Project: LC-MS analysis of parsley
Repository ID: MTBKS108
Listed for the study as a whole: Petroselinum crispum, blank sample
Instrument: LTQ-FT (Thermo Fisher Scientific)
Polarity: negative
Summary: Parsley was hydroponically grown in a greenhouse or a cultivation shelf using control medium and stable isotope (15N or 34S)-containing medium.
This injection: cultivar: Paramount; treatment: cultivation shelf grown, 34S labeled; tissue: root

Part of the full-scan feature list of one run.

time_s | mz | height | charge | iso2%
603 | 1116.8152 | 1.5e4 | - | -
603 | 560.7627 | 1.5e4 | - | -
603 | 503.4181 | 1.4e4 | - | -
603 | 790.8690 | 1.3e4 | - | -
603 | 966.1305 | 1.3e4 | - | -
603 | 1044.8297 | 1.3e4 | - | -
603 | 782.8610 | 1.3e4 | - | -
603 | 518.9651 | 1.3e4 | - | -
603 | 737.3698 | 1.3e4 | 2 | -
603 | 450.5070 | 1.2e4 | - | -
603 | 769.5404 | 1.2e4 | - | -
603 | 794.8604 | 1.2e4 | 2 | -
605 | 843.1052 | 4.5e4 | - | -
605 | 750.2104 | 3.6e4 | - | -
605 | 517.7211 | 3.6e4 | - | -
605 | 759.8767 | 3.5e4 | 2 | -
605 | 602.4024 | 3.0e4 | - | -
605 | 748.6502 | 2.7e4 | - | -
605 | 288.9367 | 2.5e4 | - | -
605 | 887.3554 | 2.4e4 | - | -
605 | 560.3262 | 2.3e4 | - | -
605 | 675.7548 | 2.2e4 | - | -
605 | 660.3917 | 2.1e4 | 2 | -
605 | 772.3748 | 2.0e4 | - | -
605 | 745.8597 | 2.0e4 | - | -
605 | 967.3328 | 2.0e4 | - | -
605 | 519.2145 | 2.0e4 | 2 | -
605 | 481.1370 | 1.7e4 | - | -
605 | 540.9001 | 1.6e4 | - | -
605 | 517.9694 | 1.6e4 | - | -
605 | 517.3491 | 1.6e4 | - | -
605 | 518.8404 | 1.5e4 | - | -
605 | 479.8542 | 1.4e4 | - | -
605 | 688.8679 | 1.4e4 | - | -
605 | 894.8442 | 1.4e4 | - | -
605 | 974.8193 | 1.3e4 | 1 | -
605 | 851.8512 | 1.3e4 | 2 | -
607 | 402.9172 | 6.3e4 | 1 | 32
607 | 602.8832 | 3.9e4 | 1 | 53
607 | 1124.1282 | 2.9e4 | - | -
607 | 1120.6289 | 2.9e4 | - | -
607 | 561.1999 | 2.8e4 | - | -
607 | 630.8783 | 2.8e4 | - | -
607 | 747.0963 | 2.7e4 | - | -
607 | 502.4194 | 2.7e4 | 2 | -
607 | 615.4005 | 2.3e4 | - | -
607 | 531.8732 | 2.3e4 | 1 | 40
607 | 1122.3760 | 2.2e4 | - | -
607 | 644.3960 | 2.0e4 | - | -
607 | 744.8594 | 1.9e4 | - | -
607 | 631.8791 | 1.9e4 | - | -
607 | 1125.8865 | 1.9e4 | - | -
607 | 738.8704 | 1.8e4 | 2 | -
607 | 480.4948 | 1.7e4 | - | -
607 | 482.1036 | 1.7e4 | - | -
607 | 520.4658 | 1.7e4 | - | -
607 | 560.4082 | 1.6e4 | - | -
607 | 845.1955 | 1.6e4 | - | -
607 | 716.8635 | 1.5e4 | - | -
607 | 839.1742 | 1.5e4 | - | -
607 | 274.9632 | 1.5e4 | - | -
607 | 806.5353 | 1.5e4 | - | -
607 | 838.3539 | 1.5e4 | 2 | -
607 | 860.8391 | 1.5e4 | - | -
607 | 529.9153 | 1.4e4 | - | -
607 | 303.9121 | 1.4e4 | - | -
607 | 836.1976 | 1.4e4 | - | -
607 | 603.9008 | 1.4e4 | - | -
607 | 1343.9058 | 1.4e4 | - | -
607 | 953.3339 | 1.4e4 | 1 | -
609 | 1127.6501 | 2.4e4 | - | -
609 | 417.8926 | 2.2e4 | - | -
609 | 1105.4912 | 1.2e4 | - | -
628 | 399.0460 | 1.2e4 | - | -
638 | 304.8623 | 2.2e4 | - | -
638 | 236.8748 | 1.3e4 | - | -
643 | 410.8055 | 1.2e4 | - | -
645 | 548.7248 | 1.4e4 | - | -
645 | 944.5093 | 1.4e4 | - | -
648 | 548.6969 | 3.9e4 | - | -
648 | 616.6842 | 2.8e4 | - | -
648 | 532.7228 | 2.8e4 | - | -
648 | 784.6067 | 2.5e4 | - | -
648 | 372.8218 | 2.3e4 | - | -
648 | 708.5971 | 2.1e4 | - | -
648 | 692.6933 | 1.6e4 | - | -
648 | 524.7708 | 1.5e4 | - | -
648 | 600.7105 | 1.5e4 | - | -
648 | 684.6704 | 1.4e4 | - | -
648 | 692.6236 | 1.3e4 | - | -
648 | 780.5258 | 1.2e4 | - | -
650 | 266.8787 | 6.6e4 | - | -
650 | 442.7533 | 4.7e4 | - | -
650 | 526.7149 | 3.9e4 | - | -
650 | 602.6547 | 2.9e4 | - | -
650 | 724.5708 | 2.4e4 | - | -
650 | 342.8179 | 2.3e4 | - | -
650 | 614.1368 | 1.9e4 | - | -
650 | 624.6365 | 1.7e4 | - | -
650 | 740.5448 | 1.7e4 | - | -
650 | 960.4820 | 1.5e4 | - | -
650 | 776.5854 | 1.5e4 | - | -
650 | 550.6952 | 1.5e4 | - | -
650 | 810.5307 | 1.5e4 | - | -
650 | 726.5690 | 1.4e4 | - | -
650 | 494.7670 | 1.3e4 | - | -
652 | 426.7794 | 2.7e4 | - | -
652 | 756.5476 | 2.4e4 | - | -
652 | 640.6104 | 2.0e4 | - | -
652 | 620.6264 | 1.6e4 | - | -
652 | 840.4108 | 1.4e4 | - | -
652 | 954.4056 | 1.4e4 | - | -
654 | 404.7976 | 6.5e4 | - | -
654 | 480.7372 | 3.5e4 | - | -
654 | 182.9174 | 3.2e4 | - | -
654 | 564.6984 | 3.1e4 | - | -
654 | 582.6705 | 2.4e4 | - | -
654 | 748.5256 | 2.3e4 | - | -
654 | 694.5960 | 2.2e4 | - | -
654 | 494.7153 | 2.0e4 | - | -
654 | 548.6731 | 2.0e4 | - | -
654 | 388.8236 | 1.8e4 | - | -
654 | 532.6990 | 1.6e4 | - | -
654 | 396.7756 | 1.6e4 | - | -
654 | 674.5833 | 1.5e4 | - | -
654 | 664.6331 | 1.5e4 | - | -
654 | 670.5895 | 1.4e4 | - | -
654 | 834.4568 | 1.4e4 | - | -
654 | 464.7353 | 1.4e4 | - | -
654 | 1118.8810 | 1.2e4 | - | -
654 | 268.8767 | 1.2e4 | - | -
657 | 634.6300 | 7.6e4 | - | -
657 | 458.7553 | 6.2e4 | - | -
657 | 688.5871 | 5.1e4 | - | -
657 | 726.5430 | 4.3e4 | - | -
657 | 534.6949 | 4.2e4 | - | -
657 | 672.5860 | 3.9e4 | - | -
657 | 412.7497 | 3.5e4 | - | -
657 | 618.6560 | 3.5e4 | - | -
657 | 512.7127 | 3.4e4 | - | -
657 | 710.5692 | 3.2e4 | - | -
657 | 572.6511 | 3.0e4 | - | -
657 | 498.7091 | 3.0e4 | - | -
657 | 358.7922 | 2.7e4 | - | -
657 | 656.6113 | 2.6e4 | - | -
657 | 808.5328 | 2.5e4 | - | -
657 | 552.7282 | 2.4e4 | - | -
657 | 732.5509 | 2.3e4 | - | -
657 | 778.5290 | 2.2e4 | - | -
657 | 636.6275 | 2.2e4 | - | -
657 | 552.6668 | 2.1e4 | - | -
657 | 672.6137 | 2.1e4 | - | -
657 | 694.5682 | 2.1e4 | - | -
657 | 816.4859 | 2.1e4 | - | -
657 | 686.5909 | 2.0e4 | - | -
657 | 632.6338 | 2.0e4 | - | -
657 | 708.5736 | 2.0e4 | - | -
657 | 640.6376 | 1.8e4 | - | -
657 | 810.5059 | 1.6e4 | - | -
657 | 534.6669 | 1.5e4 | - | -
657 | 710.5421 | 1.5e4 | - | -
657 | 406.7957 | 1.5e4 | - | -
657 | 318.8404 | 1.5e4 | - | -
657 | 368.4866 | 1.5e4 | - | -
657 | 718.5924 | 1.5e4 | - | -
657 | 602.6822 | 1.5e4 | - | -
657 | 326.8445 | 1.4e4 | - | -
657 | 578.6769 | 1.4e4 | - | -
657 | 322.8342 | 1.4e4 | - | -
657 | 345.4584 | 1.3e4 | - | -
657 | 616.6602 | 1.3e4 | - | -
659 | 580.6727 | 6.1e4 | - | -
659 | 618.6279 | 3.9e4 | - | -
659 | 702.5888 | 3.6e4 | - | -
659 | 182.9167 | 3.5e4 | - | -
659 | 650.6296 | 2.3e4 | - | -
659 | 510.7410 | 2.2e4 | - | -
659 | 686.6143 | 1.9e4 | - | -
659 | 894.4916 | 1.7e4 | - | -
659 | 528.7132 | 1.7e4 | - | -
659 | 762.5544 | 1.6e4 | - | -
659 | 586.6801 | 1.6e4 | - | -
659 | 986.4058 | 1.5e4 | - | -
659 | 616.6321 | 1.3e4 | - | -
661 | 648.6322 | 5.7e4 | - | -
661 | 564.6705 | 5.3e4 | - | -
661 | 716.6193 | 4.6e4 | - | -
661 | 350.8398 | 4.4e4 | - | -
661 | 800.5800 | 4.2e4 | - | -
661 | 732.5923 | 3.8e4 | - | -
661 | 632.6580 | 3.8e4 | - | -
661 | 876.5200 | 2.8e4 | - | -
661 | 304.8344 | 2.7e4 | - | -
661 | 718.6167 | 2.6e4 | - | -
661 | 908.4672 | 2.5e4 | - | -
661 | 566.6687 | 2.3e4 | - | -
661 | 474.7552 | 2.0e4 | - | -
661 | 734.5907 | 2.0e4 | - | -
661 | 390.7940 | 1.8e4 | - | -
661 | 824.5073 | 1.8e4 | - | -
